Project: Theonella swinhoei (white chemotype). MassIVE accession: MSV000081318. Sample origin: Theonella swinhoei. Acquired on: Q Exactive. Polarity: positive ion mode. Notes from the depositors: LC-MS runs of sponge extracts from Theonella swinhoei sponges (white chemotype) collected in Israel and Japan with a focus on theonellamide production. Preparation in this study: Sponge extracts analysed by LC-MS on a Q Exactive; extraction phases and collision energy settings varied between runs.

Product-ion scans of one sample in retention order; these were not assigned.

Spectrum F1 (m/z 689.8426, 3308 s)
151.1479(4.0),157.1222(12.4),175.1329(28.9),184.0733(12.2),227.2000(4.8),233.1744(14.9),278.2840(12.7),282.2784(6.9),290.2838(11.9),292.2993(8.2),304.2991(4.3),313.2739(5.0),537.4868(8.1),549.4874(26.2),550.4911(10.9),551.5030(100.0)

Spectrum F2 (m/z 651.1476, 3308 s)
149.0449(8.9),157.1223(42.4),167.0557(8.5),175.1329(100.0),176.1359(11.9),184.0732(39.0),223.0633(15.6),225.0420(14.8),227.2005(10.1),233.1745(41.2),239.0947(17.0),251.1845(4.8),285.0086(32.7),291.2157(7.4),299.0611(20.5),355.0691(35.1),356.0692(8.6),478.3275(10.4)

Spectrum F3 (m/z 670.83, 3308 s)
157.1223(24.3),175.1329(64.5),176.1364(6.7),223.0634(13.1),225.0426(10.4),227.2003(99.0),233.1745(34.0),278.2839(6.7),285.0090(8.5),290.2840(9.5),299.0614(10.4),307.2629(7.3),355.0696(8.0),355.3757(7.0),432.3680(100.0),433.3714(30.2),446.3836(28.4),447.3887(8.8)

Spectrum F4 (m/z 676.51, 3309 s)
157.1222(5.6),173.1323(11.1),175.1329(12.8),177.1637(10.4),184.0733(9.2),227.2002(8.3),233.1745(6.3),255.2316(100.0),256.2349(18.1),259.2417(19.3),278.2838(5.4),283.2628(9.8),292.2993(4.6),357.2419(12.1),537.4875(39.7)

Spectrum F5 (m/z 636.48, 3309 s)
133.0860(9.9),149.0234(8.9),157.1223(43.6),158.1257(4.5),159.1380(10.3),173.1174(5.5),175.1329(100.0),176.1362(9.5),233.1745(44.8),234.1780(6.1),251.1848(7.5),283.2630(6.5),291.2139(9.6),309.2267(6.4),367.2684(8.1),425.3102(5.2),509.2819(7.8),621.4174(4.6)

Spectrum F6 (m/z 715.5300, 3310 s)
157.1222(32.0),168.0783(18.4),175.1328(78.4),184.0733(29.1),227.2003(66.0),233.1746(37.4),236.1490(44.8),237.1526(15.3),307.2623(9.2),456.3675(29.1),457.3715(42.0),474.3786(66.5),475.3819(90.2),476.3847(24.1),534.5263(12.8),575.5024(13.9),712.6054(10.0),713.6126(100.0)

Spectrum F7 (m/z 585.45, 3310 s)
157.1221(7.8),175.1328(17.9),227.2004(45.2),228.2038(7.6),233.1745(6.5),361.1924(4.9),415.2390(5.8),417.2545(29.9),418.2580(10.0),471.3018(15.4),472.3055(7.0),473.3173(100.0),474.3208(35.2),475.3236(5.4),529.3797(14.4),530.3831(5.9)

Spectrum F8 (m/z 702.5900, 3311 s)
175.1329(11.0),227.2003(100.0),228.2037(17.0),233.1745(5.2),290.2839(5.4),309.2783(95.2),310.2816(20.5),311.2915(4.2),700.5956(4.2)

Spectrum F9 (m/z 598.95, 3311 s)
157.1223(28.9),175.1328(63.7),233.1745(23.5),241.0918(23.2),285.0084(38.1),286.0090(40.9),287.0067(100.0),288.0073(43.3),289.0047(32.2),300.0623(21.5),301.0592(41.7),302.0594(21.8),311.2937(26.4),357.0680(32.9),358.0672(27.6),359.0664(22.0),471.3020(48.9),527.3646(21.1)

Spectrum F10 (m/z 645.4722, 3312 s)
135.1169(4.9),157.1221(6.3),173.1324(13.2),175.1329(18.3),233.1741(7.7),259.2419(7.5),357.2433(5.5),385.2351(9.5),479.2715(16.5),535.3334(100.0),591.3944(8.1),643.4678(7.6)

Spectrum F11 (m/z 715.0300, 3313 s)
157.1223(22.4),168.0784(15.6),175.1329(58.6),184.0735(23.4),227.2005(54.6),233.1745(23.5),236.1489(54.4),237.1519(9.1),456.3688(46.5),457.3712(19.5),460.3626(11.5),474.3785(100.0),475.3818(54.1),476.3860(13.0),488.3939(11.5),534.5244(8.6),575.5015(14.6),712.6066(70.9)

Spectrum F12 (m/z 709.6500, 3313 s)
162.1124(34.4),175.1329(14.1),236.1492(20.2),266.2844(8.3),278.2840(100.0),279.2874(21.2),336.3257(17.8),352.3208(11.5),380.3155(9.5),460.3631(10.7),472.3636(14.1),474.3791(17.4),486.3784(9.5),604.5662(14.7),647.6451(9.8),691.6342(24.8),692.6384(14.0),707.5430(90.0)

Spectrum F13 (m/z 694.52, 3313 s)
157.1223(28.7),162.1123(14.7),175.1329(69.8),184.0737(8.7),233.1747(33.2),236.1491(45.7),264.2682(19.7),278.2838(38.5),292.2994(15.0),442.3524(32.6),446.3483(9.5),454.3525(39.6),460.3627(61.9),472.3631(100.0),551.5028(67.7),552.5066(35.5),553.5102(8.3),677.6192(11.5)

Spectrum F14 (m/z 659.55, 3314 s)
157.1220(4.0),173.1324(11.0),175.1329(10.4),177.1637(8.1),227.2004(55.4),228.2041(9.5),233.1751(4.0),255.2316(100.0),256.2349(18.7),259.2418(19.7),283.2628(63.3),284.2659(12.4),357.2419(21.6),432.3669(6.1),433.3709(10.2),657.5861(7.5)

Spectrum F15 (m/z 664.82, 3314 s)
157.1221(17.5),173.1321(27.2),174.1361(6.0),175.1328(44.3),227.2003(5.8),233.1743(18.6),260.2456(5.3),261.2574(5.6),354.3722(12.1),357.2415(10.0),358.2454(7.3),363.2896(8.5),479.2713(10.1),535.3332(100.0),536.3369(41.4),537.3405(8.3),591.3969(15.4),592.3993(8.0)

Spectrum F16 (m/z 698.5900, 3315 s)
175.1329(12.8),236.1490(63.2),237.1510(6.3),264.2677(7.1),267.2681(6.0),442.3521(37.4),443.3551(12.1),454.3502(6.4),456.3684(30.3),457.3715(9.8),460.3630(100.0),461.3658(26.8),472.3629(17.6),473.3677(5.7),474.3786(75.8),475.3829(20.6),696.5749(23.4),698.5916(96.0)

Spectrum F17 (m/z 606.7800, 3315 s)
133.0860(12.7),135.1169(5.4),157.1222(47.1),159.1379(9.0),173.1173(6.1),175.1328(100.0),176.1362(9.8),233.1747(39.9),234.1783(5.3),251.1851(5.9),291.2159(7.9),309.2279(7.8),367.2686(7.0),447.2920(5.4),475.3264(6.5),478.3309(9.0),505.3333(6.2),563.3770(5.3)

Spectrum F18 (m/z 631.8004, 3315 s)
133.0860(11.6),149.0233(13.4),157.1223(38.6),159.1379(8.7),173.1173(5.1),175.1329(100.0),176.1363(10.9),184.0734(5.7),227.2005(18.6),228.2038(12.3),233.1745(41.7),234.1782(5.8),251.1846(5.2),283.2630(5.5),291.2173(8.1),309.2266(5.2),367.2683(5.5),621.4155(4.6)

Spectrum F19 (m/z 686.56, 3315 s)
175.1328(7.4),227.2004(100.0),228.2037(17.8),309.2784(90.8),310.2817(23.8),460.3628(6.8)

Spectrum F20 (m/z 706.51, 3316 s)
157.1222(22.7),175.1330(55.6),184.0733(62.5),227.2004(100.0),228.2039(58.4),229.2067(17.0),233.1746(24.4),278.2837(22.3),290.2838(30.9),292.2990(14.2),309.2785(58.0),310.2820(69.1),311.2853(32.2),535.3324(11.4),565.5186(30.4),566.5221(15.3),689.6224(10.4),704.4577(44.5)

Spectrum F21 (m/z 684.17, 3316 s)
175.1328(6.3),227.2003(99.6),228.2036(9.7),309.2783(100.0),310.2817(14.4),444.3676(4.3),460.3616(7.3),681.5271(4.3),682.5161(5.4)

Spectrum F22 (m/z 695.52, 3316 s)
144.1015(9.0),157.1222(27.1),162.1122(9.9),175.1328(66.5),233.1746(33.6),236.1489(52.2),264.2682(9.9),278.2840(26.8),292.2997(13.8),442.3519(30.6),443.3539(8.2),446.3471(12.5),454.3525(37.4),460.3626(66.7),461.3663(14.3),472.3628(100.0),473.3657(19.3),552.5051(18.1)

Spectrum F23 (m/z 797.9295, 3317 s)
167.0338(55.2),175.1329(100.0),176.1358(12.5),184.0733(65.6),222.0888(29.6),225.0426(13.2),227.2002(30.9),233.1746(54.9),255.2315(26.0),299.0617(15.5),307.2629(31.7),478.3302(16.1),505.3317(11.3),523.4701(14.7),621.4179(14.6),679.4637(12.7),737.5013(13.0),795.5444(33.5)

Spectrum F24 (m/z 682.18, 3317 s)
148.9022(11.7),157.1221(14.9),173.1325(100.0),175.1329(41.4),184.0733(25.7),233.1758(14.9),242.7871(14.3),259.2401(17.9),285.0100(25.1),355.0671(35.3),358.2443(22.4),444.3667(97.3),460.3605(34.6),552.6342(19.0)

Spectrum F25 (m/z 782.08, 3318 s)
175.1329(100.0),176.1364(10.0),184.0732(93.2),227.2006(20.4),233.1744(38.2),255.2328(14.3),299.0612(12.3),307.2625(21.2),355.0683(8.5),367.2684(9.0),389.2501(10.1),393.2976(17.3),447.2906(13.3),505.3355(14.8),563.3762(10.6),621.4152(12.4),679.4628(13.5),737.5007(16.1)

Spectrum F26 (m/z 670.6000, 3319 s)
157.1223(4.1),175.1328(9.0),227.2003(22.9),432.3679(100.0),433.3712(28.2),446.3838(6.6),670.5972(41.7)

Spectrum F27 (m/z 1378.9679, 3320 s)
119.0857(100.0),120.0890(9.9),144.1018(4.5),236.1490(26.4),442.3521(9.8),456.3678(7.6),460.3626(18.9),461.3662(6.2),474.3784(15.4),475.3815(4.8),698.5917(11.5),699.5947(5.9)

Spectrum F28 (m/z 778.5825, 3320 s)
175.1329(100.0),184.0733(82.5),227.2003(28.5),233.1746(52.5),255.2318(29.1),269.2477(15.6),283.2628(14.1),285.0090(19.5),299.0613(22.7),307.2629(17.6),355.0697(13.3),357.0672(14.2),359.0277(14.3),361.0250(13.1),505.3343(13.6),591.5338(17.6),679.4578(14.3),737.5016(13.5)

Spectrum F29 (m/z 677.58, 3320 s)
173.1325(10.9),175.1329(8.0),177.1637(13.1),189.1636(5.5),227.2004(86.4),228.2038(16.3),255.2320(19.4),259.2419(18.2),283.2628(100.0),284.2662(22.3),357.2419(10.8),537.4882(8.4)

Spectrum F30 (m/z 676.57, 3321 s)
157.1222(4.2),173.1322(5.9),175.1329(7.5),177.1636(7.3),227.2003(82.5),228.2036(13.0),255.2316(16.5),259.2417(11.1),283.2626(100.0),284.2659(20.3),357.2423(5.2),537.4877(5.7)

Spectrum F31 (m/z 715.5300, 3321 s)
157.1221(41.2),168.0783(23.4),175.1327(100.0),184.0732(21.2),227.2002(98.7),233.1743(46.6),236.1487(34.7),237.1522(12.3),307.2630(13.0),460.3620(15.2),461.3654(18.6),474.3770(15.3),475.3813(18.4),488.3941(16.3),489.3980(23.8),575.5030(82.8),576.5046(30.2),713.6109(64.6)

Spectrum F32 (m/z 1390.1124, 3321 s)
144.1018(11.3),162.1124(41.7),184.0733(7.3),236.1489(8.6),266.2840(11.7),278.2838(100.0),279.2873(17.6),336.3256(16.5),352.3204(10.8),380.3151(7.8),422.3625(5.7),472.3627(6.0),474.3782(6.5),604.5656(7.2),647.6437(5.7),691.6339(12.2),692.6373(5.9),710.5852(6.5)

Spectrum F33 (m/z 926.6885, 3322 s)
167.0554(7.4),175.1328(14.8),225.0426(13.1),227.2003(99.8),228.2037(19.8),255.2315(13.4),283.2627(13.6),285.0091(26.5),286.0094(7.9),299.0613(25.6),300.0620(9.1),311.2940(100.0),312.2973(30.3),355.0694(23.2),356.0703(10.6),357.0675(7.8),359.0277(24.6),360.0284(9.6)

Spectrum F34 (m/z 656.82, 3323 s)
157.1223(39.0),159.1380(8.4),175.1329(100.0),176.1362(9.5),227.2004(93.5),228.2046(6.7),233.1745(44.8),255.2320(6.6),278.2838(11.5),283.2628(59.0),291.2167(8.5),292.2993(7.4),432.3680(86.1),433.3708(24.4),446.3837(6.5),505.3344(7.1),563.3757(6.6),621.4190(7.6)

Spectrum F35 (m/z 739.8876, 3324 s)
157.1223(34.7),167.0554(23.4),175.1329(100.0),184.0733(90.2),185.0770(14.7),191.1431(17.7),223.0632(14.9),225.0429(24.7),233.1743(46.8),239.0947(24.7),259.2422(20.6),299.0614(95.4),300.0618(16.5),307.2626(19.1),344.9758(21.2),359.0280(39.3),551.5024(18.6),737.5027(23.4)

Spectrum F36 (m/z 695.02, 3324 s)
144.1017(6.0),157.1222(23.9),175.1329(42.9),176.1358(4.8),184.0733(10.6),233.1745(22.2),236.1491(41.3),278.2838(15.1),292.3000(8.5),442.3518(33.1),454.3521(38.9),460.3627(64.4),472.3631(100.0),473.3661(7.3),535.3286(4.7),551.5040(24.7),552.5061(20.5),553.5085(6.1)

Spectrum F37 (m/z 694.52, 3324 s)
157.1222(22.8),175.1328(61.6),176.1359(5.6),184.0732(12.6),233.1745(26.6),236.1488(40.9),278.2842(18.3),291.2156(5.3),292.2999(12.9),313.2728(5.3),442.3528(27.6),454.3516(32.3),460.3626(58.6),472.3626(100.0),535.3337(5.8),551.5023(45.2),552.5063(24.4),553.5093(6.7)

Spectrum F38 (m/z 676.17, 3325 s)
157.1223(4.6),173.1322(6.1),175.1328(11.4),177.1637(7.1),227.2003(94.0),228.2037(13.5),233.1741(5.4),255.2319(9.5),259.2419(11.3),278.2838(4.8),283.2627(100.0),284.2662(18.6),357.2422(5.7),537.4862(5.7)

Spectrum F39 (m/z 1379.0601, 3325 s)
442.3517(15.1),456.3676(12.0),460.3624(42.7),461.3654(9.7),472.3628(5.6),474.3780(32.7),475.3811(8.4),696.5756(14.2),697.5778(8.1),698.5916(100.0),699.5948(45.9),700.5976(6.1)

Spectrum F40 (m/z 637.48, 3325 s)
133.0858(8.8),149.0232(15.9),157.1222(40.8),159.1377(9.1),175.1327(100.0),176.1361(9.3),184.0732(10.2),233.1744(39.9),265.1795(19.3),291.2153(9.2),309.2772(6.4),367.2691(7.8),389.2508(8.8),447.2931(13.0),505.3335(12.4),527.2571(7.0),563.3765(9.9),621.4202(11.9)

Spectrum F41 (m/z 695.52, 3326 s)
144.1017(6.8),157.1221(15.4),175.1327(39.8),233.1745(22.1),236.1487(47.9),278.2840(10.9),292.3002(6.1),442.3517(30.7),443.3546(6.4),454.3518(35.5),455.3560(7.7),460.3622(58.3),461.3664(13.8),472.3624(100.0),473.3657(25.3),505.3340(5.3),552.5052(9.4),563.3768(5.6)

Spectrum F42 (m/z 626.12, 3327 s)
133.0860(4.3),149.0232(17.4),157.1222(29.6),159.1379(4.9),175.1328(60.3),176.1368(7.5),225.0424(4.9),227.2003(100.0),233.1744(25.3),285.0085(6.0),291.2154(6.4),299.0616(7.2),355.0679(7.5),499.3314(5.5)

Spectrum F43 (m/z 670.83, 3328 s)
175.1326(6.1),227.2002(20.3),299.0609(4.1),359.0276(4.5),361.0265(4.3),432.3681(100.0),433.3708(29.6),446.3833(37.9),447.3867(10.4)

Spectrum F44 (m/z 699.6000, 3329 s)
175.1326(8.3),199.1115(5.3),236.1490(77.0),237.1526(9.1),413.3240(4.7),442.3517(39.7),443.3546(15.4),456.3683(34.1),457.3694(14.4),460.3626(100.0),461.3664(32.0),462.3683(8.2),473.3639(6.5),474.3785(87.9),475.3817(31.3),476.3838(6.9),697.5794(7.3),699.5952(60.4)

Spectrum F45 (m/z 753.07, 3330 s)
157.1223(33.7),159.1377(8.2),175.1328(79.2),176.1362(9.1),184.0732(100.0),185.0771(21.5),186.0773(9.9),225.0420(6.7),227.2001(19.0),233.1742(39.1),255.2315(6.5),291.2161(9.1),299.0604(7.4),307.2627(10.6),355.0698(5.0),367.2675(5.3),563.5008(7.7),565.5179(26.0)

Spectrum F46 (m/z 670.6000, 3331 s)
152.9107(6.0),167.0544(5.8),255.9997(6.9),297.0770(6.8),346.9030(7.6),355.0697(12.1),357.0651(8.1),359.0296(9.8),360.0255(9.9),361.0274(15.3),432.3683(100.0),433.3709(40.5),446.3856(65.4),447.3875(38.8),670.5948(94.3)

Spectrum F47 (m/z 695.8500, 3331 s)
144.1020(7.4),157.1223(19.0),175.1328(46.8),184.0730(6.5),233.1747(25.2),236.1490(54.6),278.2833(8.1),442.3523(35.4),443.3560(6.8),454.3522(37.6),455.3556(7.8),456.3683(7.2),458.3850(6.8),460.3628(77.5),461.3659(14.3),472.3627(100.0),473.3672(27.3),474.3773(18.8)

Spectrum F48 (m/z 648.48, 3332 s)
233.1745(6.4),479.2735(14.3),480.2770(5.0),535.3339(100.0),536.3373(43.5),537.3406(9.6),591.3981(7.9),592.4011(4.1)

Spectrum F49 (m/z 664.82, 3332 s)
157.1223(20.2),159.1378(4.7),173.1321(13.6),175.1329(48.3),227.2003(5.5),233.1744(19.3),259.2419(5.7),357.2416(8.3),358.2456(6.1),359.0282(14.2),363.2893(4.7),479.2690(7.6),495.2660(6.3),535.3345(100.0),536.3378(43.3),537.3411(7.4),591.3976(16.1),592.4024(7.1)

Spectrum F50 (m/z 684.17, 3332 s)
149.0233(20.3),157.1223(40.3),159.1377(12.4),175.1328(100.0),227.2002(93.3),233.1744(49.4),236.1489(13.9),285.0089(19.2),299.0609(12.5),309.2782(84.7),355.0693(19.2),359.0283(35.8),432.3676(25.9),442.3539(13.8),446.3837(65.7),447.3864(17.6),460.3609(38.3),682.5128(14.6)

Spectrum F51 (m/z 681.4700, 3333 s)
157.1222(30.6),173.1322(61.6),174.1361(16.3),175.1328(100.0),177.1636(36.7),178.1670(17.0),189.1636(18.4),233.1746(53.8),259.2415(40.0),260.2449(26.2),261.2554(12.3),357.2420(32.8),358.2457(27.2),446.3820(17.7),458.3833(12.3),495.2655(15.1),567.3235(25.3),679.4571(31.3)

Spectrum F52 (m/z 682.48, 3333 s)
157.1225(33.5),173.1320(44.6),175.1327(85.6),177.1637(18.7),184.0731(26.5),233.1744(38.8),259.2417(17.1),260.2441(14.5),261.2551(14.9),357.2422(18.4),359.0283(23.4),363.2879(15.6),432.3676(40.3),446.3837(100.0),458.3829(15.8),460.3599(39.1),495.2659(15.4),568.3247(19.8)

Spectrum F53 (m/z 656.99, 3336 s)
157.1222(40.2),159.1379(9.0),173.1172(6.8),175.1328(100.0),176.1362(11.3),227.2003(43.7),228.2035(5.2),233.1744(44.1),234.1778(6.5),251.1842(5.4),283.2630(11.8),291.2161(9.9),309.2258(6.5),367.2689(7.3),432.3678(24.9),433.3723(5.6),563.3770(5.5),621.4155(5.6)

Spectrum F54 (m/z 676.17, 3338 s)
149.1324(5.3),157.1222(18.7),159.1374(5.4),173.1323(53.2),175.1329(51.4),177.1637(66.5),189.1636(25.1),227.2003(31.0),228.2030(5.8),233.1741(19.9),255.2330(7.1),259.2417(100.0),283.2626(28.1),311.2931(5.9),357.2419(60.4),361.2729(15.1),493.2507(10.1),643.4724(16.3)

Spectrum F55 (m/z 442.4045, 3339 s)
67.0550(21.9),69.0706(49.8),81.0704(100.0),83.0861(17.4),93.0704(27.2),95.0860(76.2),105.0702(15.0),107.0858(31.9),109.1015(69.6),119.0857(17.6),121.1014(31.1),123.1170(25.4),133.1012(15.6),135.1168(28.1),137.0961(19.3),137.1324(13.8),147.1168(17.8),149.1324(20.7)

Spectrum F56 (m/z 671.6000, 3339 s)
227.2002(8.1),432.3679(7.8),446.3835(100.0),447.3865(33.6),448.3893(6.0),671.6004(25.6)

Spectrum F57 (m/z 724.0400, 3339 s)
157.1222(27.2),162.1123(10.9),175.1328(64.9),184.0732(100.0),185.0767(18.3),233.1744(31.5),236.1489(46.5),447.2928(9.3),456.3678(33.5),470.3833(24.1),472.3621(11.6),474.3783(86.4),486.3783(18.5),488.3939(55.2),505.3338(9.5),563.3757(8.8),621.4169(9.1),679.4589(8.9)

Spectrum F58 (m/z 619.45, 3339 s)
133.0860(12.7),135.1169(4.7),149.0233(11.2),157.1221(46.2),158.1255(4.0),159.1377(7.9),173.1174(4.1),175.1328(100.0),176.1363(8.3),184.0732(12.1),227.2001(12.8),233.1741(35.3),291.2162(8.2),309.2794(21.1),310.2815(13.4),341.3046(4.2),509.2811(11.6),563.3764(4.2)

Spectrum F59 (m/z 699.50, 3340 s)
175.1324(5.4),236.1487(74.8),237.1521(8.2),442.3517(42.1),443.3550(12.9),456.3675(38.2),457.3707(12.9),460.3621(100.0),461.3654(31.3),462.3697(7.3),474.3780(92.6),475.3814(32.7),476.3834(5.7)

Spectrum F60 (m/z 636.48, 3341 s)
133.0858(10.3),149.0233(20.4),157.1222(47.3),159.1376(8.3),163.1118(10.5),171.1013(6.3),173.1176(7.9),175.1328(100.0),176.1359(7.8),184.0733(13.6),233.1743(45.1),234.1773(7.3),291.2139(10.7),309.2261(6.7),341.3028(8.0),367.2668(9.3),383.3147(9.1),509.2823(9.8)

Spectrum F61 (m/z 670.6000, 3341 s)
227.2004(6.2),432.3682(5.1),446.3836(100.0),447.3868(30.0),448.3898(4.2),670.5974(42.1)

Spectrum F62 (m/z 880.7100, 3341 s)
227.2004(38.2),228.2039(5.6),255.2316(100.0),256.2349(17.2),283.2629(99.8),284.2661(19.2),311.2940(40.4),312.2973(9.8)

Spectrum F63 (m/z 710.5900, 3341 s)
162.1124(11.0),236.1490(32.0),278.2838(26.8),279.2871(5.9),442.3529(5.1),456.3678(41.3),460.3626(14.3),474.3785(100.0),486.3782(5.8),691.6352(6.2),692.6376(4.1),710.5871(10.2)

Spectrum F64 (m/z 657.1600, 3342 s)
157.1223(42.4),159.1379(10.5),175.1329(100.0),176.1363(11.0),184.0736(6.5),199.1691(6.7),227.2005(59.9),228.2034(8.7),233.1746(43.9),234.1772(7.2),283.2633(13.8),291.2163(8.9),311.2943(9.7),432.3676(11.4),447.2907(7.6),505.3316(7.2),563.3715(7.9),621.4142(6.3)

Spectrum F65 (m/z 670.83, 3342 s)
227.2003(6.2),432.3685(4.6),446.3836(100.0),447.3868(32.0),448.3900(4.5)

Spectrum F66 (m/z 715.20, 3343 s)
175.1330(6.4),227.2004(5.7),236.1491(51.0),237.1522(9.6),456.3679(43.6),457.3710(25.9),458.3739(6.5),474.3786(100.0),475.3817(57.7),476.3848(13.1),575.5032(5.3),712.6079(48.8),713.6115(56.5)

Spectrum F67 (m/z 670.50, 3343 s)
227.2004(5.0),446.3835(100.0),447.3868(29.4)

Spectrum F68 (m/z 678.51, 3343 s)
173.1325(67.9),175.1330(15.4),177.1637(68.8),178.1672(9.5),189.1637(29.4),255.2102(9.1),259.2418(100.0),260.2450(21.3),357.2418(62.4),358.2461(15.7),361.2734(13.5),363.2883(8.6),439.2046(8.0),493.2517(8.3),495.2660(37.3),551.3283(79.9),607.3903(27.2),643.4712(7.9)

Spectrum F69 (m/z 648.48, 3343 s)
184.0739(23.5),202.0945(6.4),227.2002(22.0),231.1137(12.5),233.1747(70.4),255.2309(12.1),269.2466(6.7),291.2162(16.7),307.2632(13.4),309.2271(13.6),368.3868(13.3),465.3290(16.8),481.2491(15.4),535.3384(100.0),536.3409(55.2),591.3655(18.9),592.3661(6.4),646.4001(17.5)

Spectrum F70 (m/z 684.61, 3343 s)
175.1329(7.2),446.3837(100.0),447.3869(29.1),448.3897(4.2),684.6129(44.6)

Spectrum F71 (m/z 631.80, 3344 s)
149.0232(15.3),157.1222(44.6),165.0910(28.1),175.1329(100.0),227.2003(14.0),233.1745(41.2),443.2568(15.3),444.2608(14.4),471.3254(18.4),472.3291(14.8),499.3210(19.6),500.3245(23.0),527.3876(50.0),528.3915(48.9),555.3821(13.3),556.3870(14.3),611.4454(24.4),612.4490(38.2)

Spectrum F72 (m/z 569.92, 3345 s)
157.1223(13.1),175.1329(37.5),227.2004(32.3),228.2037(5.3),233.1743(13.9),252.2685(17.1),264.2684(56.3),265.2719(14.8),266.2841(26.4),267.2874(6.1),278.2839(100.0),279.2873(26.0),282.2790(7.1),296.2946(12.0),422.8034(5.5)

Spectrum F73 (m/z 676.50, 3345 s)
157.1223(17.0),173.1324(56.0),175.1329(39.1),177.1637(65.2),185.1327(5.2),189.1638(25.6),199.1689(6.8),227.2002(7.4),233.1744(20.8),255.2095(5.6),259.2418(100.0),283.2631(7.6),311.2942(8.7),357.2420(61.4),361.2732(14.7),493.2494(12.0),549.3142(5.6),643.4722(15.7)

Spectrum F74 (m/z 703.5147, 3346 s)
157.1222(37.5),168.0783(15.5),175.1328(100.0),176.1364(11.7),184.0733(71.3),227.2003(46.2),233.1745(45.2),290.2840(11.4),291.2156(10.6),292.2989(11.0),299.0613(11.8),307.2628(14.9),309.2782(30.8),563.5029(62.2),564.5057(24.3),621.4174(11.0),679.4600(13.5),701.6035(21.3)
